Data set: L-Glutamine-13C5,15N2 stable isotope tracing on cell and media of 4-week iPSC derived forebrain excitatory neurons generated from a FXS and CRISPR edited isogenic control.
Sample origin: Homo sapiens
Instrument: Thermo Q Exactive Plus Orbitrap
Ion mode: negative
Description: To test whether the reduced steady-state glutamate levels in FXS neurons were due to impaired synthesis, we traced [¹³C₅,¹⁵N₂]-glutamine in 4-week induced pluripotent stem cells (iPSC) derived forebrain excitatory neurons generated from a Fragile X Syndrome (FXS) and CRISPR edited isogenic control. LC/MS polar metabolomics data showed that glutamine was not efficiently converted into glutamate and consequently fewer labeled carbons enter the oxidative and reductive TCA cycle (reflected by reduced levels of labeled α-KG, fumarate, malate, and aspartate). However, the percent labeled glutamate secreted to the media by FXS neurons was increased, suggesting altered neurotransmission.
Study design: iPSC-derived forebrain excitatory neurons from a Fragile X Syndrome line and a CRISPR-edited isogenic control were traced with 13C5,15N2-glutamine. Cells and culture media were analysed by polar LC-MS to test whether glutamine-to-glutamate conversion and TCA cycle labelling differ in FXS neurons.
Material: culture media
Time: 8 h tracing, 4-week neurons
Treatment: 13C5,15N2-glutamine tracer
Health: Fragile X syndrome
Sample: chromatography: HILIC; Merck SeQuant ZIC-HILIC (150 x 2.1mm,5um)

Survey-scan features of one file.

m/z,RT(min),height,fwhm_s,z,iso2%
99.019,14.96,1.1e6,7,-,-
125.035,14.96,1.1e6,7,-,-
131.035,15.00,2.8e6,14,1,24
118.040,15.00,1.8e6,14,1,-
157.051,15.00,1.5e6,14,-,-
130.040,15.00,1.5e6,14,-,-
90.009,15.00,1.3e6,14,-,-
106.040,15.10,1.5e7,4,-,-
94.979,15.10,4.1e6,16,-,-
133.051,15.10,1.5e6,14,-,-
147.067,15.10,1.1e6,14,-,-
162.066,15.10,1.0e6,14,-,-
94.979,15.37,4.2e6,17,-,-
106.040,15.41,1.1e7,4,-,-
107.035,15.46,5.9e6,14,1,-
109.040,15.46,4.5e6,14,1,-
83.024,15.46,3.5e6,13,1,-
145.051,15.46,3.0e6,14,1,5
132.056,15.46,2.9e6,16,1,2
91.029,15.46,2.4e6,16,1,-
122.035,15.46,2.3e6,14,1,-
148.051,15.46,2.1e6,14,1,-
131.035,15.46,2.1e6,14,1,27
136.051,15.46,1.9e6,12,1,-
134.035,15.46,1.8e6,14,1,-
92.024,15.46,1.6e6,13,-,-
82.029,15.46,1.4e6,14,-,-
163.062,15.46,1.4e6,14,1,-
118.040,15.46,1.4e6,14,1,-
120.056,15.46,1.3e6,16,1,5
121.051,15.46,1.2e6,14,1,-
175.062,15.46,1.2e6,14,1,-
130.040,15.46,1.2e6,14,1,12
157.051,15.46,1.2e6,16,1,-
105.045,15.46,1.1e6,16,-,-
107.024,15.46,1.1e6,14,-,-
121.040,15.46,1.1e6,16,-,-
133.051,15.46,1.1e6,14,1,-
171.067,15.46,1.1e6,14,1,-
159.067,15.46,1.0e6,14,1,-
124.051,15.46,1.0e6,14,-,-
108.019,15.46,1.0e6,13,-,-
94.979,15.61,4.2e6,6,-,-
106.040,15.78,8.6e6,9,-,-
94.979,15.83,4.2e6,40,-,-
83.024,15.87,5.2e6,16,1,-
145.051,15.87,4.8e6,14,-,-
134.035,15.87,3.1e6,16,1,-
136.051,15.87,2.8e6,6,-,-
121.051,15.87,1.9e6,16,-,-
107.024,15.87,1.9e6,14,-,-
175.062,15.87,1.9e6,16,-,-
159.067,15.87,1.8e6,16,-,-
95.024,15.87,1.5e6,16,-,-
123.055,15.87,1.3e6,16,1,6
149.046,15.87,1.3e6,16,-,-
187.062,15.87,1.3e6,16,-,-
107.043,15.87,1.2e6,16,-,-
164.046,15.87,1.1e6,16,-,-
122.035,15.90,3.8e6,16,-,-
163.062,15.90,2.4e6,14,1,-
130.040,15.90,2.1e6,16,-,-
133.051,15.90,1.9e6,16,-,-
93.008,15.90,1.6e6,14,-,-
108.019,15.90,1.5e6,14,-,-
189.078,15.90,1.4e6,16,-,-
161.046,15.90,1.1e6,16,-,-
125.035,15.90,1.1e6,16,-,-
146.035,15.90,1.1e6,16,-,-
173.046,15.90,1.1e6,16,-,-
82.040,15.90,1.0e6,16,-,-
177.077,15.90,1.0e6,16,-,-
136.051,15.97,2.5e6,6,-,-
82.029,15.99,1.8e6,16,-,-
150.066,15.99,1.6e6,16,1,-
162.066,15.99,1.3e6,16,1,-
110.035,15.99,1.3e6,16,-,-
186.078,15.99,1.2e6,16,-,-
107.035,16.02,1.0e7,16,1,-
109.040,16.02,7.0e6,16,-,-
132.056,16.02,4.8e6,16,1,-
131.035,16.02,3.7e6,16,1,-
91.029,16.02,3.7e6,14,-,-
148.051,16.02,3.5e6,16,1,-
92.024,16.02,2.4e6,16,-,-
118.040,16.02,2.2e6,16,-,-
157.051,16.02,2.2e6,14,-,-
120.056,16.02,2.1e6,16,-,-
171.067,16.02,1.9e6,16,-,-
105.045,16.02,1.9e6,16,1,-
90.008,16.02,1.7e6,16,-,-
124.051,16.02,1.6e6,16,-,-
160.051,16.02,1.4e6,16,-,-
137.035,16.02,1.3e6,16,-,-
147.067,16.02,1.3e6,16,-,-
119.024,16.02,1.3e6,16,-,-
81.044,16.02,1.2e6,16,-,-
202.073,16.02,1.1e6,16,-,-
172.062,16.02,1.1e6,16,-,-
136.051,16.04,2.9e6,4,-,-
91.029,16.09,1.3e6,9,-,-
194.905,16.19,1.3e6,25,-,-
91.029,16.23,1.9e6,9,-,-
136.051,16.23,1.5e6,9,-,-
116.927,16.26,1.7e6,29,-,-
132.056,16.33,2.5e6,14,-,-
100.984,16.38,9.9e6,6,-,-
83.024,16.38,4.8e6,9,-,-
140.977,16.38,1.7e6,4,-,-
124.000,16.40,1.3e6,6,-,-
140.977,16.45,5.4e6,6,-,-
